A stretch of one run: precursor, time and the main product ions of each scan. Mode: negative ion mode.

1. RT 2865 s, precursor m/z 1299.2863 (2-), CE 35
479.8498: 26
480.8104: 24
481.1353: 31
483.0838: 31
516.9742: 84
519.2192: 39
560.3274: 41
562.0776: 71
563.8429: 48
610.5706: 44
612.4034: 18
612.6528: 77
671.9771: 38
674.4948: 29
690.9537: 40
705.9316: 18
723.6717: 20
750.2162: 38
789.6620: 48
843.1132: 100
847.0763: 39
941.2969: 18
962.2491: 84
964.8414: 59
966.1591: 28
967.4643: 35
1120.6357: 34
1124.1266: 49
1343.8903: 35
1547.8649: 55
1573.0516: 22
1574.4617: 19
1694.3225: 27
1842.4705: 35
1858.8698: 20
1860.5012: 31

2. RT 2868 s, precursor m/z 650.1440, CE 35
228.1568: 12
233.9944: 14
333.8455: 15
350.9563: 13
361.7266: 16
418.7293: 14
430.2887: 24
462.9483: 15
480.1703: 13
480.2356: 18
480.2829: 21
480.4895: 24
483.7306: 40
486.8652: 17
502.5139: 20
502.5679: 13
516.9713: 40
517.5851: 17
518.4686: 23
518.8427: 31
519.5811: 16
527.0704: 12
559.4655: 25
560.3267: 30
560.4764: 14
560.7569: 31
561.1976: 48
561.6356: 21
562.9563: 76
605.1498: 100
610.5713: 44
611.6074: 26
614.7520: 26
627.4631: 14
627.6036: 15
628.0924: 17

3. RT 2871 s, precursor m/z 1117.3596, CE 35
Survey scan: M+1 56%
408.0601: 21
408.2069: 19
481.1382: 57
483.0784: 54
506.4174: 16
510.7943: 18
511.0394: 18
517.7227: 95
552.7211: 16
561.1977: 79
562.0803: 39
562.5269: 34
562.9628: 23
563.8421: 46
612.6522: 89
614.7464: 48
615.8008: 38
673.1238: 23
690.9633: 64
748.6525: 56
749.2083: 21
761.1897: 16
789.0081: 21
789.6611: 41
842.3630: 17
843.1141: 94
844.0931: 32
844.6254: 16
847.0812: 46
853.4879: 17
859.2853: 27
873.7288: 16
873.9440: 20
962.2621: 100
964.8369: 59
966.1340: 45

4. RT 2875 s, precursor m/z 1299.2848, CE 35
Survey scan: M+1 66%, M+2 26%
441.9097: 18
442.0955: 21
479.7306: 20
479.8540: 16
483.0783: 43
517.7206: 100
518.8413: 41
518.8973: 23
519.2173: 96
519.3886: 16
520.7162: 37
531.2847: 19
560.3367: 38
561.2012: 51
562.0790: 38
562.1527: 17
562.9589: 77
563.8362: 32
567.4773: 21
567.9244: 17
612.6486: 44
614.7451: 31
675.9528: 20
690.9570: 59
748.6550: 37
750.2195: 48
789.6630: 48
798.6048: 20
962.2579: 68
964.8312: 44
967.4416: 63
1125.9135: 41
1126.2257: 17
1137.8378: 29
1274.5031: 28
1275.5928: 19

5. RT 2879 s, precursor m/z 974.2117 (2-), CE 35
279.6992: 13
323.1024: 14
345.4761: 24
368.5078: 27
369.5992: 13
479.8552: 21
480.1732: 30
480.2541: 14
483.0797: 28
517.7214: 100
518.4658: 18
518.7199: 13
519.2180: 72
519.5942: 25
561.2093: 21
561.6373: 25
562.6909: 13
562.9565: 47
563.8421: 33
574.1208: 16
599.9496: 14
610.5668: 49
612.6533: 73
748.6550: 36
842.1423: 14
843.1091: 87
847.0811: 43
959.6887: 66
964.8397: 65
1104.2074: 13
1122.3932: 43
1124.1344: 40
1223.3585: 13
1687.2740: 15
1690.1685: 32
1881.0933: 13

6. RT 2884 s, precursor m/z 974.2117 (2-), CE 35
325.1706: 35
345.4910: 41
394.8451: 20
483.0754: 42
483.5083: 23
483.7226: 46
483.8337: 19
516.9790: 77
519.2188: 52
519.9673: 19
520.2200: 26
520.3392: 20
559.8994: 22
561.1997: 69
562.9592: 100
613.6978: 45
614.7396: 25
615.8049: 49
641.5613: 32
655.8910: 27
690.9736: 53
843.1047: 66
959.7015: 80
961.3134: 23
961.5866: 22
962.2651: 68
964.8450: 96
966.1320: 32
967.4327: 55
1123.2274: 23
1124.1284: 80
1677.4463: 20
1678.2991: 26
1842.4884: 61
1860.5825: 56
1904.0117: 35

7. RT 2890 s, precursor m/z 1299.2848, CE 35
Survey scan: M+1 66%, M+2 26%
479.8509: 6
481.1360: 9
482.2196: 5
483.7247: 7
502.5090: 5
515.4948: 5
517.7197: 14
518.8447: 7
519.2150: 7
520.9726: 4
521.4164: 5
560.3296: 9
562.0794: 14
562.9564: 14
605.1524: 100
606.1555: 87
607.1569: 13
610.5705: 7
612.6508: 18
614.1879: 9
615.7968: 5
677.0402: 7
690.9653: 12
750.2137: 13
756.1581: 5
789.6776: 8
843.1042: 16
846.0897: 6
847.0667: 7
959.7050: 11
964.8356: 11
967.4478: 11
1124.1404: 10
1212.3197: 16
1256.3108: 14
1257.3004: 5

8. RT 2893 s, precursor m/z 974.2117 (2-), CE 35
276.3855: 32
276.5656: 32
388.6790: 21
448.2616: 29
481.3585: 19
483.7283: 29
516.9776: 56
519.2201: 100
559.4526: 31
560.3323: 40
562.0779: 64
562.9622: 65
563.8412: 40
580.1612: 18
601.8854: 25
610.5749: 32
614.7483: 87
677.0256: 46
690.9539: 73
750.2249: 49
789.6663: 38
843.1092: 87
959.6920: 57
964.8423: 59
967.4404: 80
1120.6158: 54
1122.3977: 32
1123.0627: 23
1124.1439: 28
1127.6333: 38
1159.2874: 21
1344.7378: 23
1442.8264: 21
1682.2219: 43
1690.1085: 39
1693.7568: 22

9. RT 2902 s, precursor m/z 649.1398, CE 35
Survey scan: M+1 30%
183.9477: 13
190.9636: 12
190.9823: 17
202.2438: 13
230.1436: 13
248.7933: 21
248.8328: 18
253.1119: 13
332.3720: 15
464.2936: 13
474.0388: 16
479.8557: 36
479.9750: 12
480.1718: 26
481.0347: 16
483.7263: 38
483.8233: 14
502.5127: 36
517.5951: 19
517.7247: 44
517.8275: 13
519.0202: 13
519.2150: 99
538.2890: 19
552.8326: 13
560.5410: 17
560.7665: 33
561.1971: 44
562.0792: 92
562.9618: 37
610.5730: 36
612.2908: 30
612.6553: 100
613.7020: 34
615.8843: 16
632.1775: 56

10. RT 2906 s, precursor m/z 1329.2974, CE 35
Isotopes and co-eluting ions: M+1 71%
516.9787: 34
517.3437: 17
517.6091: 15
517.7198: 80
560.7618: 33
561.1971: 54
561.3661: 14
562.0804: 72
563.8382: 36
610.2988: 17
610.5708: 54
614.1945: 35
614.7434: 40
677.1784: 19
677.4819: 17
690.9597: 67
713.6345: 15
746.4526: 15
747.0970: 62
780.4288: 24
780.6601: 17
843.1099: 90
846.0862: 35
961.3143: 16
962.2708: 41
964.5158: 14
964.8345: 100
966.0708: 19
966.3873: 25
967.4352: 53
1055.3715: 14
1056.5284: 15
1122.3723: 48
1127.6599: 42
1255.9072: 18
1256.2839: 14

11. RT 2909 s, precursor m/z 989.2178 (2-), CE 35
325.1674: 31
334.1221: 16
449.9384: 20
458.4007: 16
483.7277: 33
516.8492: 18
516.9787: 85
517.6024: 20
517.7248: 48
518.8376: 49
519.2147: 49
519.4226: 15
527.8182: 19
532.8501: 16
542.0660: 16
561.2035: 43
561.6385: 17
562.0773: 84
562.9584: 35
563.2179: 16
612.6512: 100
615.7928: 19
677.0240: 45
688.9293: 17
690.9672: 67
723.6832: 16
751.7817: 33
789.6690: 28
843.1067: 87
872.3398: 18
962.2705: 60
964.8420: 90
1087.6599: 16
1088.0173: 19
1548.1965: 51
1682.2369: 32

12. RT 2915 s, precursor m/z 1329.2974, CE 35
450.5088: 41
483.7301: 55
502.5148: 45
516.9791: 21
518.8446: 32
518.9819: 25
519.2175: 61
560.6964: 24
560.7732: 16
561.6350: 51
561.8240: 20
562.0826: 48
562.9583: 79
563.8402: 52
612.6495: 38
614.2720: 16
614.7465: 100
626.1955: 19
673.6353: 18
676.6384: 18
677.0312: 81
690.7899: 17
690.9553: 77
751.7846: 25
842.8041: 26
843.1112: 93
847.0724: 44
962.2515: 43
964.8356: 88
965.2825: 20
967.4374: 67
1051.1022: 18
1052.8048: 19
1105.5016: 44
1122.3990: 22
1124.1396: 58

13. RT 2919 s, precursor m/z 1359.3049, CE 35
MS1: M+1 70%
414.2548: 17
516.2432: 20
516.4982: 23
516.6049: 14
517.7225: 100
560.3320: 51
561.2053: 34
561.6503: 37
562.0765: 69
562.9553: 61
563.8438: 52
615.7976: 41
672.3782: 14
676.6096: 17
676.8602: 20
677.0309: 50
684.0605: 20
690.9586: 58
694.9762: 15
737.4836: 28
750.2153: 87
789.6722: 38
839.1818: 41
843.1149: 76
847.0723: 41
855.6955: 32
904.9716: 16
959.7003: 57
962.2458: 52
964.8364: 90
966.1150: 42
1026.0944: 17
1122.3896: 37
1124.1351: 51
1124.4738: 14
1201.0808: 29

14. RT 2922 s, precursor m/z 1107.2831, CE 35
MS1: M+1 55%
325.1670: 49
479.8568: 38
481.7839: 25
516.8456: 21
516.9807: 76
517.7244: 52
518.8401: 33
518.9685: 19
519.5908: 36
523.2329: 23
559.8910: 22
560.1838: 20
560.3276: 71
561.0676: 19
561.2024: 56
562.6660: 22
562.9568: 62
563.8422: 81
612.6551: 91
614.1978: 99
614.7421: 43
615.2741: 21
690.9675: 83
749.2075: 26
749.4355: 25
750.2153: 100
839.1719: 46
842.8161: 24
843.1124: 67
846.0718: 52
846.7337: 20
847.0839: 44
959.6931: 69
966.1221: 23
967.4349: 80
988.9783: 22

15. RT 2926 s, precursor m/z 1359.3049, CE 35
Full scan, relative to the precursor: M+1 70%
479.8527: 35
483.0756: 44
515.6014: 24
516.9794: 33
517.3562: 19
517.5960: 32
517.7239: 55
518.4652: 31
520.0933: 34
560.7594: 21
560.9473: 19
561.2037: 65
561.8800: 21
562.0762: 44
562.5107: 28
562.9618: 57
563.8351: 47
612.6492: 73
614.7469: 100
673.2356: 38
677.0288: 64
680.9141: 27
747.0950: 62
749.4571: 19
750.2214: 52
769.1400: 21
839.1734: 44
843.1031: 34
959.6891: 71
964.8437: 92
967.4415: 48
1059.2107: 24
1105.5521: 50
1122.3820: 55
1124.1316: 29
1127.6494: 46

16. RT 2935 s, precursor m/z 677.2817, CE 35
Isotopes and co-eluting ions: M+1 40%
224.8535: 18
224.8793: 20
261.0629: 22
278.8140: 16
308.0539: 16
308.0772: 12
308.1270: 14
325.1780: 44
414.7046: 21
440.7001: 15
483.7224: 54
492.7304: 16
492.7815: 12
502.3719: 15
502.4734: 13
502.5451: 39
517.3510: 17
517.4724: 13
517.6017: 12
518.0901: 33
520.7128: 34
558.5934: 12
560.3264: 42
561.2061: 52
562.0743: 62
610.5753: 46
612.2833: 15
612.6540: 100
613.6840: 50
614.7401: 92
614.8295: 23
636.5985: 13
636.8040: 18

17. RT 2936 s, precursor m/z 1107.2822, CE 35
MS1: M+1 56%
325.1649: 27
356.4041: 17
479.8541: 38
480.1749: 23
480.4954: 21
502.5349: 21
502.7328: 20
516.9792: 46
517.3486: 19
517.4660: 21
517.7238: 84
521.2347: 26
538.1347: 18
561.2014: 77
561.6409: 46
562.0800: 78
562.9524: 25
567.3601: 18
612.6530: 63
613.7012: 30
614.2153: 36
677.0325: 53
690.9818: 48
693.0607: 16
693.5587: 20
747.0948: 58
765.9967: 28
778.2744: 19
821.1697: 24
843.1049: 97
962.2474: 51
964.8361: 100
966.1422: 34
967.4370: 54
973.9443: 17
1036.9572: 19

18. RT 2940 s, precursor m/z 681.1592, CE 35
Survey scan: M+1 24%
188.8318: 18
193.8977: 16
209.0414: 16
289.9127: 13
307.1086: 27
430.7937: 13
442.8399: 18
444.1621: 13
449.9467: 28
450.5077: 35
451.0748: 21
480.1686: 22
483.7259: 36
502.5325: 26
502.8982: 13
514.5602: 13
516.9790: 78
518.8342: 20
545.6914: 14
545.7426: 15
560.3256: 48
561.1964: 57
562.0756: 100
562.5129: 14
562.9584: 70
583.5767: 21
590.7192: 14
612.8793: 14
613.4817: 14
613.6880: 28
614.1915: 85
614.7453: 82
615.0835: 17
615.7951: 41
676.8726: 15
677.0298: 48

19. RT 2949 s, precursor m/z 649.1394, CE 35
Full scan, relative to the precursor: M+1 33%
311.2483: 18
357.0738: 22
469.4237: 22
469.5213: 17
483.0762: 24
502.5166: 32
510.8120: 19
510.9894: 17
516.7207: 23
516.9274: 20
517.5948: 35
517.7224: 56
518.4628: 42
518.6879: 20
518.8416: 33
519.2170: 93
520.3467: 31
538.8715: 18
560.2576: 18
560.3257: 57
561.1985: 21
561.6492: 46
562.0766: 87
562.5193: 26
563.5618: 18
563.8392: 62
602.7159: 26
610.5784: 63
610.8566: 20
612.6505: 90
613.4180: 17
613.7172: 17
614.3365: 19
614.7483: 100
615.7993: 28
617.9615: 19

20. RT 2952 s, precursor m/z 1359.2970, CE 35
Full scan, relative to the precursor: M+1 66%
394.8405: 29
483.7289: 45
517.4725: 29
518.7745: 16
518.8428: 47
519.2161: 100
519.3370: 18
536.8535: 17
561.1997: 50
561.6449: 24
561.7900: 24
562.0764: 62
562.9599: 82
623.7824: 16
624.0295: 18
648.9793: 20
677.0405: 42
683.0213: 17
690.9650: 52
750.2162: 87
788.6882: 24
839.1740: 42
843.1121: 81
844.9427: 28
845.0905: 18
846.0853: 51
959.6873: 71
964.8394: 99
966.1467: 17
967.4789: 24
1124.1272: 52
1141.7904: 21
1183.1295: 22
1185.1663: 17
1205.7262: 19
1206.6412: 19

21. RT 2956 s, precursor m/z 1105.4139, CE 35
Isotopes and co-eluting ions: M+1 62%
354.2443: 16
377.0063: 21
449.8486: 17
481.7877: 17
482.1038: 48
500.4917: 21
500.7766: 15
518.0956: 21
518.4685: 32
518.5889: 18
518.8400: 24
519.2157: 100
519.3466: 21
555.6618: 19
555.8812: 16
561.1967: 43
561.6434: 29
562.0764: 91
562.5240: 31
562.9569: 56
563.1953: 18
612.2914: 16
612.6568: 78
690.9767: 32
820.5818: 18
839.1819: 45
843.1066: 38
847.0990: 39
849.0456: 28
957.1829: 16
959.7016: 54
960.9914: 17
962.2565: 36
967.4146: 52
983.6048: 20
984.0630: 18

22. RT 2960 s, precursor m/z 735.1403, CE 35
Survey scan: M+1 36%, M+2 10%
229.8626: 27
243.0318: 22
464.3607: 44
475.3730: 24
475.4777: 27
479.8541: 48
481.1385: 49
483.0867: 35
483.3990: 29
517.4705: 21
517.7271: 25
517.8786: 21
518.0900: 41
520.2170: 45
524.3425: 23
533.9385: 39
535.9511: 31
544.1464: 24
547.1498: 24
559.6064: 25
560.1431: 23
560.3295: 53
561.2017: 75
562.0747: 100
562.9582: 94
563.8364: 48
563.9040: 26
614.7412: 43
647.1500: 64
664.2233: 29
673.2235: 53
676.7081: 21
677.0266: 62
690.9686: 38
692.3989: 21
696.9271: 33

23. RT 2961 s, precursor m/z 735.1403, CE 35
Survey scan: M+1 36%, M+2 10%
587.1432: 2
647.1617: 100
648.1653: 47
649.1700: 11

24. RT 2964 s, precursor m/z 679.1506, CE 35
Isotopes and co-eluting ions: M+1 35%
288.9858: 18
324.3672: 17
325.1679: 29
378.2921: 28
459.3904: 20
459.4922: 17
481.1372: 49
482.1093: 34
483.7245: 43
483.9418: 20
515.8011: 17
515.9810: 19
516.9760: 80
517.5152: 18
517.6262: 25
517.7207: 84
517.7818: 19
518.6520: 18
519.2192: 63
534.9973: 17
552.5262: 18
560.7676: 20
561.2078: 32
562.0771: 100
562.8926: 18
562.9557: 75
564.3278: 24
564.4710: 17
591.5456: 20
610.5641: 44
612.4966: 19
614.1978: 86
614.7428: 30
615.8011: 34
635.3083: 16
677.3090: 19

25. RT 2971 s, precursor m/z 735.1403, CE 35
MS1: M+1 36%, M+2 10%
206.8120: 22
207.9540: 21
229.9457: 21
296.1733: 35
327.7489: 34
357.0331: 21
396.7599: 21
449.3800: 34
450.5088: 46
479.8504: 41
482.4315: 37
516.9893: 23
517.3386: 23
517.7244: 100
517.8433: 27
548.6717: 22
548.9948: 21
559.3054: 39
560.3273: 54
560.7680: 43
561.2039: 52
562.0806: 65
562.5225: 24
562.9561: 90
564.2935: 27
570.3549: 21
591.9927: 23
610.5731: 31
613.6997: 34
614.0773: 21
615.7973: 47
676.4263: 21
690.9337: 86
694.7300: 21
694.9971: 25
696.7202: 30

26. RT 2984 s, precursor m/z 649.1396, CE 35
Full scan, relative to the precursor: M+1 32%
473.2753: 11
479.8528: 3
483.7304: 3
488.4511: 2
516.9765: 6
519.2134: 3
560.3315: 4
562.0751: 6
562.5201: 3
562.9622: 3
563.8422: 4
588.1453: 3
589.1476: 24
590.1514: 3
605.1527: 47
606.1545: 8
607.1583: 100
608.1615: 9
612.6517: 2
613.6995: 3

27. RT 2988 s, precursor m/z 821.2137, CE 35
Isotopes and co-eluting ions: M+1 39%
262.1653: 4
312.2844: 4
312.3040: 4
356.2796: 4
425.2107: 7
449.1480: 3
480.4966: 8
483.7257: 11
516.9793: 17
517.3441: 6
517.7236: 22
519.9681: 4
520.2147: 4
520.3431: 5
520.4144: 4
520.7184: 6
535.6165: 3
559.4547: 7
560.3282: 9
562.9599: 13
563.8397: 13
610.5789: 13
613.7043: 7
615.8034: 8
677.0334: 11
690.9557: 13
746.6562: 3
748.6508: 12
749.4160: 4
750.2172: 15
751.0029: 6
773.6940: 3
775.8881: 3
777.2287: 100
778.2587: 4
789.6656: 8

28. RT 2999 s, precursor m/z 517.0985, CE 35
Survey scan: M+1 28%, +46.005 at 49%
130.1741: 24
134.9092: 27
134.9216: 35
163.1301: 25
170.9122: 31
175.0264: 24
189.0036: 45
189.0331: 36
217.1859: 36
218.1394: 23
304.2309: 37
337.0060: 37
373.0290: 31
393.9735: 24
432.0483: 36
449.0401: 32
450.5086: 100
450.6704: 29
450.7399: 24
450.7914: 51
473.1789: 24
481.0182: 26

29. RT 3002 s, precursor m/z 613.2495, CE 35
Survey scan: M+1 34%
160.0651: 18
182.7838: 14
191.2108: 14
248.8862: 13
305.0708: 14
305.1351: 17
362.2888: 17
432.3124: 12
449.9469: 30
467.0654: 13
467.2036: 21
468.2166: 47
468.9856: 13
469.2169: 100
500.7610: 14
500.9999: 19
502.1541: 23
502.4787: 15
502.5242: 14
510.9098: 14
511.2290: 76
516.9745: 68
517.5167: 15
517.6124: 15
517.7199: 85
517.9399: 17
517.9827: 14
518.8356: 18
518.9683: 12
519.2145: 100
523.5891: 15
560.3251: 57
561.1979: 32
562.0806: 52
562.9574: 66
610.5728: 31

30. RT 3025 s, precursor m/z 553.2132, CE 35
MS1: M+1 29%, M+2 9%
164.9321: 20
170.8185: 19
261.2119: 18
264.1210: 15
264.1452: 15
264.1764: 16
280.1316: 17
288.9966: 23
371.6761: 18
371.7638: 19
371.7872: 16
449.3951: 19
449.4805: 21
449.7144: 19
463.6772: 20
473.7242: 15
473.8631: 15
481.1371: 60
485.4697: 20
494.0426: 17
494.1478: 22
517.5983: 17
517.7178: 100
532.8461: 18
533.0784: 15
533.2448: 17
536.6987: 16
536.8517: 27

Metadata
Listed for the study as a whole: Petroselinum crispum, blank sample
Instrument: LTQ-FT (Thermo Fisher Scientific)
Sample: cultivar: Paramount; treatment: cultivation shelf grown; tissue: shoot
Title: LC-MS analysis of parsley
Accession: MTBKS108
